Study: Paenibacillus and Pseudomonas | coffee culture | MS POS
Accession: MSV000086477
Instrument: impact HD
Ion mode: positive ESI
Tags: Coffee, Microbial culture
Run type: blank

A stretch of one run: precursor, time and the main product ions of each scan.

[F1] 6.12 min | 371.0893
72.995/8, 120.949/5,
138.031/15, 167.023/9,
184.860/10, 194.055/5,
195.061/100, 196.066/6,
266.976/6, 267.972/5,
268.958/6, 281.030/5,
283.011/9, 284.990/35,
285.993/11, 286.991/7,
299.044/18, 368.413/6

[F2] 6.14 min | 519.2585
104.949/10, 120.946/3,
128.919/2, 167.020/4,
184.863/8, 185.860/2,
186.968/4, 195.060/7,
225.015/3, 268.977/2,
299.046/10, 344.963/3,
346.963/3, 516.374/3,
517.384/4, 519.257/100

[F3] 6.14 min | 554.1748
72.997/9, 195.060/39,
223.040/89, 224.040/33,
225.020/45, 226.018/11,
266.980/11, 281.034/18,
284.991/42, 285.990/12,
297.066/9, 299.045/63,
300.047/20, 301.042/17,
355.058/100, 356.058/37,
357.056/17, 371.093/10

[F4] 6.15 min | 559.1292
184.860/1, 195.060/2,
223.038/2, 224.039/2,
225.036/2, 226.019/1,
227.017/2, 228.958/2,
286.989/2, 299.046/1,
300.045/1, 301.044/2,
355.056/1, 356.057/3,
357.057/4, 359.051/1,
519.261/1, 559.130/100

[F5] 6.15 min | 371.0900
72.996/12, 138.028/17,
149.008/8, 195.061/100,
225.021/12, 266.980/21,
268.954/14, 269.958/8,
281.034/8, 283.010/16,
283.245/10, 284.994/70,
285.992/22, 286.988/10,
299.046/38, 300.048/13,
301.041/12, 303.004/8

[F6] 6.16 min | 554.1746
72.997/8, 195.059/19,
223.039/94, 224.039/21,
225.019/56, 226.020/14,
266.979/9, 281.033/10,
284.992/49, 285.995/14,
299.046/93, 300.047/22,
301.041/14, 355.058/100,
356.058/33, 357.057/23,
371.089/11, 373.073/7

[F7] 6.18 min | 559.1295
223.039/3, 224.040/2,
225.035/3, 226.023/2,
227.017/3, 283.029/2,
284.992/2, 285.991/1,
286.989/3, 299.046/3,
300.046/2, 301.042/4,
301.192/1, 355.056/1,
356.059/3, 357.057/5,
358.056/2, 559.129/100

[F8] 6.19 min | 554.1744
72.996/8, 195.061/12,
223.039/91, 224.041/18,
225.019/55, 226.019/11,
281.032/9, 284.993/66,
285.991/11, 286.991/9,
297.066/8, 299.046/88,
300.046/26, 301.044/16,
355.058/100, 356.057/35,
357.058/19, 371.090/19

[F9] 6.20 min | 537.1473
72.998/17, 184.859/12,
195.061/15, 223.040/56,
224.041/15, 225.018/56,
226.020/21, 266.980/17,
281.031/20, 284.990/72,
286.991/13, 299.045/61,
300.047/13, 303.003/15,
355.058/100, 356.055/25,
357.057/13, 371.089/21

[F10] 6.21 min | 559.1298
184.860/3, 195.060/2,
223.041/3, 224.039/2,
225.017/3, 225.038/3,
227.014/2, 228.960/3,
284.996/3, 285.990/2,
286.993/2, 301.041/3,
346.778/1, 356.062/2,
357.057/4, 358.054/2,
519.258/1, 559.130/100

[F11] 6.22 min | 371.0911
72.997/5, 104.950/6,
107.922/4, 138.028/8,
184.860/6, 195.060/100,
266.977/8, 268.954/4,
283.013/7, 283.245/4,
284.991/26, 299.040/11,
368.419/7

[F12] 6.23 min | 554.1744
72.997/15, 184.859/42,
195.059/68, 223.041/86,
224.041/31, 225.020/69,
226.023/18, 228.960/22,
281.034/19, 284.993/56,
285.990/16, 299.046/77,
300.045/25, 301.041/12,
355.057/100, 356.061/38,
357.055/16, 371.093/19

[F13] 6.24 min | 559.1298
128.915/1, 134.966/2,
184.860/5, 185.857/2,
195.061/2, 223.038/3,
227.013/2, 228.963/5,
299.046/1, 300.044/1,
301.042/3, 302.045/2,
355.060/1, 356.060/1,
357.061/4, 358.053/1,
519.257/2, 559.130/100

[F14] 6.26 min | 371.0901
138.030/18, 195.060/100,
266.976/6, 284.992/24,
299.045/8, 300.049/8,
301.042/6, 369.414/7

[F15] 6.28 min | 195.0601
83.012/5, 110.029/23,
123.003/12, 138.030/100,
139.032/6, 195.060/26

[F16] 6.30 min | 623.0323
184.859/17, 195.061/17,
247.911/5, 291.918/6,
331.942/13, 351.944/8,
373.957/5, 393.958/11,
413.963/9, 415.968/9,
455.980/17, 475.989/24,
477.982/31, 540.004/100,
541.006/7, 558.016/40,
559.023/5, 623.032/95

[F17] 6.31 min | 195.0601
83.012/7, 110.029/27,
123.003/12, 138.030/100,
139.032/6, 195.060/29

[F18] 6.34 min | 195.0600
83.012/6, 110.029/24,
123.003/14, 138.030/100,
139.033/5, 195.060/29

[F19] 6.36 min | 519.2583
104.948/6, 162.874/3,
184.861/16, 195.060/4,
337.087/3, 446.391/2,
519.257/100

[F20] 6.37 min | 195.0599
83.012/6, 110.029/24,
123.003/11, 138.030/100,
139.032/5, 195.060/28

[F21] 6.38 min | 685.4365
184.861/11, 195.060/15,
282.990/5, 359.011/5,
433.241/5, 519.258/30,
520.267/8, 685.437/100

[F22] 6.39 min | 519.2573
128.916/4, 184.861/18,
186.965/3, 242.831/3,
381.291/3, 519.257/100

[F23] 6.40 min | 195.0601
83.012/5, 110.029/23,
123.003/13, 138.030/100,
139.033/5, 195.060/26

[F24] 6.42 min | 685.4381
134.963/7, 184.860/15,
195.058/5, 268.981/5,
284.794/5, 340.870/4,
346.770/11, 519.264/22,
685.436/100

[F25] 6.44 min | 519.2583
104.948/2, 123.001/2,
184.860/14, 186.965/4,
195.060/5, 266.871/3,
517.254/2, 519.258/100

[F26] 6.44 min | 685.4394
160.986/5, 184.857/15,
186.965/7, 195.060/12,
242.827/8, 266.871/6,
284.798/7, 346.777/8,
519.259/24, 685.439/100

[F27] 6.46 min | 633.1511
184.859/2, 223.040/2,
225.026/1, 227.020/1,
283.031/1, 284.993/2,
285.991/1, 286.988/2,
299.045/2, 301.039/1,
346.775/1, 355.061/2,
356.056/2, 357.054/4,
358.055/1, 431.098/1,
630.387/1, 633.151/100

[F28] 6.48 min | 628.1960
72.996/10, 167.025/8,
184.859/8, 223.040/45,
224.039/8, 225.019/23,
266.978/11, 284.992/30,
297.064/11, 299.045/44,
300.046/13, 355.057/100,
356.058/35, 357.056/21,
359.017/22, 360.014/10,
371.090/20, 429.080/8

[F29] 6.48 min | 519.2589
104.948/4, 128.914/3,
134.965/2, 184.859/13,
186.968/4, 195.061/4,
204.889/2, 266.872/2,
517.367/3, 519.258/100

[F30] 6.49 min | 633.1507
184.859/1, 223.038/3,
225.021/1, 225.036/2,
227.015/1, 285.991/1,
286.990/2, 299.047/2,
300.047/1, 301.043/2,
355.056/3, 356.057/4,
357.056/4, 358.055/1,
359.016/1, 361.013/2,
373.089/1, 633.151/100

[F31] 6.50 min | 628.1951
72.995/9, 223.039/58,
224.039/10, 225.021/25,
281.031/8, 284.992/34,
299.046/50, 300.045/12,
301.043/8, 355.057/100,
356.058/34, 357.057/21,
359.016/22, 360.019/9,
371.089/22, 372.090/10,
373.079/8, 429.082/9

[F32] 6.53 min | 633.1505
223.039/2, 224.042/1,
225.035/2, 284.991/1,
285.991/1, 286.989/1,
299.046/2, 300.047/1,
301.043/2, 355.059/3,
356.059/2, 357.056/5,
358.057/2, 359.015/1,
360.016/1, 361.016/1,
373.088/1, 633.151/100

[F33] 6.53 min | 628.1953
167.023/8, 223.039/56,
224.040/13, 225.020/28,
281.033/10, 284.992/36,
285.993/9, 297.066/8,
299.045/58, 300.045/16,
301.042/10, 355.057/100,
356.058/36, 357.056/19,
359.016/26, 371.089/20,
372.090/9, 429.081/10

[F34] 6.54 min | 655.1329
136.963/11, 184.857/19,
210.994/71, 211.989/11,
225.020/13, 285.020/23,
355.058/23, 433.064/12,
467.093/100, 468.094/59,
469.095/30, 541.118/68,
542.118/28, 543.114/25,
615.143/23, 616.138/16,
617.139/13, 655.131/29

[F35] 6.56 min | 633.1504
223.039/3, 224.040/2,
225.024/2, 227.016/1,
284.991/2, 285.992/1,
286.990/2, 299.047/3,
300.043/2, 301.043/3,
355.056/3, 356.057/2,
357.056/5, 358.057/2,
360.014/1, 361.013/2,
373.085/1, 633.150/100

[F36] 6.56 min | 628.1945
149.010/7, 167.024/10,
223.040/50, 224.039/14,
225.019/26, 284.991/38,
285.993/10, 297.066/8,
299.045/50, 300.045/15,
355.057/100, 356.058/39,
357.056/20, 359.016/26,
360.017/10, 371.090/20,
372.089/8, 373.075/8

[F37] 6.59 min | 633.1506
184.860/1, 223.038/5,
224.041/2, 225.025/2,
284.990/1, 285.994/2,
286.990/2, 299.044/3,
300.051/2, 301.042/4,
346.774/1, 355.058/3,
356.059/3, 357.055/5,
360.015/1, 361.013/3,
431.075/1, 633.149/100

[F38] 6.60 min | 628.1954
72.996/8, 167.024/9,
223.039/52, 224.039/12,
225.019/19, 284.992/44,
285.993/10, 286.990/7,
299.045/57, 300.046/15,
355.057/100, 356.057/36,
357.055/15, 359.015/27,
371.087/14, 372.090/6,
373.078/9, 429.077/7

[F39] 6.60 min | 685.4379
162.877/2, 184.860/10,
284.796/3, 295.132/2,
346.776/5, 519.254/15,
520.266/3, 683.442/2,
685.438/100

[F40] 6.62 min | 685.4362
181.059/2, 184.859/5,
195.063/3, 258.973/2,
346.774/5, 519.255/12,
520.261/3, 685.435/100

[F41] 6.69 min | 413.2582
104.949/12, 134.965/6,
170.974/13, 184.861/21,
185.864/6, 186.865/7,
188.987/46, 195.060/8,
217.047/5, 247.073/5,
301.124/71, 302.128/14,
329.226/19, 330.233/7,
413.258/100

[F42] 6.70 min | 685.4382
184.860/5, 284.795/2,
285.793/2, 301.112/3,
346.776/2, 413.258/5,
519.257/8, 520.271/2,
685.438/100

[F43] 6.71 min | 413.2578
104.950/8, 170.976/9,
184.860/24, 185.859/6,
188.987/31, 195.060/6,
281.115/4, 301.125/35,
302.126/7, 329.230/13,
411.189/4, 413.259/100

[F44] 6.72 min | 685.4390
166.065/1, 184.862/6,
195.056/2, 242.824/2,
269.855/1, 293.189/1,
346.772/3, 413.250/2,
519.255/4, 521.253/2,
685.436/100

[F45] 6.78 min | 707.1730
184.857/1, 225.037/1,
284.799/1, 299.049/2,
300.045/1, 355.053/2,
356.058/1, 357.054/3,
358.054/1, 359.023/1,
371.085/1, 373.087/1,
431.083/1, 495.261/1,
551.329/2, 607.393/1,
663.455/1, 707.172/100

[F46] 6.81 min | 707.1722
223.039/2, 224.040/1,
225.036/1, 284.993/1,
286.993/1, 299.048/2,
300.046/1, 301.044/2,
355.059/2, 356.057/1,
357.055/2, 359.021/1,
361.016/1, 362.018/1,
373.091/1, 430.079/1,
431.081/1, 707.172/100

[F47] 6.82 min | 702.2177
167.024/13, 223.039/41,
224.039/8, 225.020/17,
281.033/8, 284.993/26,
299.046/49, 300.046/13,
355.058/100, 356.060/27,
357.057/20, 359.017/40,
360.016/11, 361.014/9,
371.090/23, 373.083/8,
429.084/12, 431.084/8

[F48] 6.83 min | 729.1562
184.044/7, 210.996/8,
284.800/8, 285.021/48,
286.020/7, 337.093/8,
346.776/7, 359.046/8,
467.096/53, 468.095/32,
469.096/15, 541.122/33,
542.118/33, 543.116/16,
685.440/100, 686.441/51,
687.453/9, 729.151/10

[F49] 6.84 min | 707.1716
223.040/1, 224.042/1,
225.035/1, 284.991/1,
286.991/1, 299.047/2,
300.046/1, 301.042/1,
355.055/2, 356.059/2,
357.056/2, 358.057/1,
359.014/1, 360.018/1,
361.014/1, 373.088/1,
431.079/1, 707.172/100

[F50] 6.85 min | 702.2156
167.023/9, 223.039/39,
225.020/18, 284.991/32,
297.064/10, 299.045/57,
300.045/15, 301.043/11,
355.057/100, 356.058/35,
357.054/22, 359.016/45,
360.015/12, 361.015/13,
371.090/28, 372.088/10,
429.080/24, 430.080/11

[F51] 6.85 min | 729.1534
184.045/6, 210.992/13,
285.020/52, 286.020/15,
287.017/6, 359.043/10,
360.049/6, 467.096/100,
468.097/54, 469.093/28,
541.117/77, 542.121/32,
543.118/21, 615.145/6,
685.436/90, 686.439/56,
687.442/12, 729.149/13

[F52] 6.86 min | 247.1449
83.012/5, 104.948/6,
124.047/100, 148.052/22,
162.875/8, 165.085/10,
184.860/22

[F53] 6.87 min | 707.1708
223.040/2, 225.020/1,
284.990/1, 286.991/1,
299.044/2, 300.045/1,
301.044/1, 355.059/2,
356.059/2, 357.055/3,
358.056/1, 359.016/1,
360.017/1, 361.013/1,
371.091/1, 373.088/1,
431.080/1, 707.170/100

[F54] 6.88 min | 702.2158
167.023/12, 223.039/47,
224.041/9, 225.020/17,
281.032/9, 284.991/26,
297.065/10, 299.045/54,
300.044/15, 355.057/100,
356.057/36, 357.055/21,
359.016/41, 360.016/15,
371.088/22, 372.091/10,
429.080/21, 430.081/10

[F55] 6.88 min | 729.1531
210.992/8, 285.019/56,
286.019/10, 287.020/7,
359.045/13, 467.095/100,
468.096/39, 469.095/21,
541.117/68, 542.117/41,
543.119/25, 544.112/9,
615.143/4, 616.148/4,
685.438/66, 686.441/38,
687.447/9, 729.157/13

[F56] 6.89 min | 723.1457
184.861/6, 467.096/7,
541.125/11, 685.437/100,
686.437/39, 687.451/6,
723.145/15

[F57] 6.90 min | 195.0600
83.012/5, 110.029/22,
123.003/14, 138.029/100,
139.033/6, 195.060/30

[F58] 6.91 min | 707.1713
223.039/1, 225.018/1,
225.036/1, 284.988/1,
286.987/1, 299.047/1,
300.048/1, 301.046/1,
355.057/2, 356.057/2,
357.056/2, 358.053/1,
359.017/1, 360.019/1,
361.015/1, 373.085/1,
431.078/1, 707.171/100

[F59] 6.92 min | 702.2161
167.023/15, 223.038/58,
225.020/20, 284.992/33,
297.063/12, 299.045/51,
300.047/14, 301.042/9,
341.004/9, 355.057/100,
356.059/32, 357.056/20,
359.015/52, 360.017/14,
361.013/9, 371.090/20,
372.091/11, 429.078/17

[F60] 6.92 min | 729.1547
184.859/4, 284.796/7,
285.019/29, 286.015/7,
287.022/4, 346.776/4,
359.045/7, 467.095/51,
468.097/25, 469.094/12,
541.117/35, 542.120/17,
543.116/16, 685.435/100,
686.441/52, 687.445/13,
729.150/4

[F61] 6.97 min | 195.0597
83.012/7, 108.997/4,
110.029/24, 123.003/12,
138.029/100, 139.033/4,
195.060/27

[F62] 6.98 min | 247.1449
83.014/5, 107.018/7,
124.048/100, 125.049/5,
148.053/24, 149.060/4,
165.080/9, 184.862/26,
185.860/5, 189.086/10

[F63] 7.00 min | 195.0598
83.012/6, 110.029/21,
123.003/12, 138.029/100,
139.032/5, 195.060/26

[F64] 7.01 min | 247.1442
80.899/7, 82.897/12,
104.951/7, 107.018/6,
107.924/5, 124.048/100,
148.052/39, 165.083/17,
166.977/9, 184.859/15

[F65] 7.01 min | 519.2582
82.897/2, 107.924/2,
134.965/3, 162.873/2,
176.039/1, 182.867/4,
184.858/13, 185.859/2,
186.967/3, 237.009/2,
323.142/2, 517.308/2,
517.378/3, 517.417/2,
519.258/100

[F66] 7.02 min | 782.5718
86.050/7, 146.947/100,
164.958/8, 184.044/41,
184.858/7, 575.499/15,
576.496/7, 577.519/25,
597.484/26, 598.492/12,
599.498/36, 600.505/14,
721.482/32, 722.491/9,
723.496/52, 724.503/15,
780.555/35, 782.570/56

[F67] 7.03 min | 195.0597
83.012/8, 110.029/26,
123.003/14, 138.029/100,
139.033/6, 195.060/30

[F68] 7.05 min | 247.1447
65.980/5, 80.897/5,
83.013/13, 107.018/18,
107.924/8, 124.047/100,
125.050/11, 148.051/30,
162.875/8, 165.078/8,
184.860/29

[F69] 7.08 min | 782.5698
86.048/6, 146.947/100,
184.045/34, 184.859/5,
284.792/4, 467.251/5,
575.501/10, 577.515/24,
597.482/22, 598.490/15,
599.495/33, 600.504/14,
721.481/27, 722.479/8,
723.495/45, 724.493/13,
780.561/38, 782.571/46

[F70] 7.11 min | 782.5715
86.050/10, 146.947/100,
184.045/51, 184.859/10,
357.057/9, 575.503/15,
577.520/25, 578.521/11,
597.482/28, 598.486/19,
599.503/41, 600.504/22,
721.482/34, 722.483/20,
723.495/42, 724.501/12,
780.555/35, 782.575/51

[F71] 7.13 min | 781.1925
146.947/7, 184.045/2,
355.058/2, 356.057/1,
357.059/1, 359.015/1,
575.502/1, 577.523/1,
578.517/1, 597.485/3,
598.487/1, 599.501/3,
600.508/1, 721.484/2,
722.484/1, 723.501/2,
724.506/1, 781.193/100

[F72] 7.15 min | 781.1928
146.947/6, 184.043/1,
223.038/1, 286.990/1,
299.046/1, 300.047/1,
301.045/1, 355.059/2,
356.056/2, 357.056/2,
575.506/1, 577.521/1,
597.486/1, 599.502/2,
721.482/2, 722.484/1,
723.500/2, 781.192/100

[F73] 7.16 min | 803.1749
136.964/6, 146.947/6,
285.020/19, 286.021/5,
359.046/56, 360.046/16,
361.044/12, 433.068/5,
467.098/75, 468.100/34,
469.095/22, 470.090/5,
541.119/100, 542.119/49,
543.117/32, 544.119/12,
615.147/9, 801.574/11

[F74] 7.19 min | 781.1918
146.946/3, 184.044/1,
223.041/1, 299.044/1,
301.043/1, 355.057/2,
356.057/2, 357.056/2,
360.017/1, 361.015/1,
373.086/1, 431.079/1,
575.502/1, 597.485/1,
599.502/1, 721.486/1,
723.495/2, 781.193/100
